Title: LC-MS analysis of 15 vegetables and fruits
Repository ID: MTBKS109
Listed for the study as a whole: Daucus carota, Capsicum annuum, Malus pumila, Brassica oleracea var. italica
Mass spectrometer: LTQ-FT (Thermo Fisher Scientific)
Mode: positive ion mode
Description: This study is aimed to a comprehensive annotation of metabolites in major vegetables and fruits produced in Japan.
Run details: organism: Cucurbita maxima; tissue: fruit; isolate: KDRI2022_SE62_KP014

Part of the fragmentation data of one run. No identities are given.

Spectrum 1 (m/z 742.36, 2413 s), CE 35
Dominant (>50%): 418.36, 596.32
Major (15-50%): 400.30, 416.23, 434.26, 578.33, 580.35
Minor (4-15%): 398.30, 562.31, 678.74

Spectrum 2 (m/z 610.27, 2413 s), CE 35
Dominant (>50%): 576.19
Major (15-50%): 565.22
Minor (4-15%): 412.96, 430.23, 431.35, 449.20, 579.30, 593.27, 599.12, 603.65

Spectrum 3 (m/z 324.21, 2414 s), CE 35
Dominant (>50%): 268.10
Trace (<4%): 212.08

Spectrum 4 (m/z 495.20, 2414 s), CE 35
Dominant (>50%): 333.18
Major (15-50%): 374.09, 476.89
Minor (4-15%): 203.00, 315.22, 440.77, 459.15, 478.65, 479.43, 481.14

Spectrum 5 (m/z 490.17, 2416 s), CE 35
Dominant (>50%): 327.99
Minor (4-15%): 147.00, 278.97, 446.35, 447.84, 449.92, 459.33, 472.31, 473.19
Trace (<4%): 323.17

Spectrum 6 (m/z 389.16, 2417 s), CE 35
Dominant (>50%): 209.83
Major (15-50%): 165.94, 371.74
Minor (4-15%): 119.96, 370.90

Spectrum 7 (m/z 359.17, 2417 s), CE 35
Dominant (>50%): 197.07
Minor (4-15%): 179.12
Trace (<4%): 134.96, 341.19

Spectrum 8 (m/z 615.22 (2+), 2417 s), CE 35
Dominant (>50%): 453.19
Minor (4-15%): 409.23, 597.30
Trace (<4%): 391.22, 435.21, 525.29, 555.47

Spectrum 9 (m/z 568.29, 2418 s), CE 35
Dominant (>50%): 209.13
Minor (4-15%): 227.12, 299.22, 371.09, 395.04, 507.24, 549.49, 550.17, 551.41
Trace (<4%): 167.21

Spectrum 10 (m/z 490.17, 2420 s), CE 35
Dominant (>50%): 328.12
Minor (4-15%): 146.97, 165.82, 262.11, 472.08
Trace (<4%): 205.13, 310.16, 349.11, 408.87, 454.16

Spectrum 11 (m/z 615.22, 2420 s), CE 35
Dominant (>50%): 453.28
Minor (4-15%): 597.31
Trace (<4%): 409.25

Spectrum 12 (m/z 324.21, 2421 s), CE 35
Dominant (>50%): 268.11
Trace (<4%): 211.96
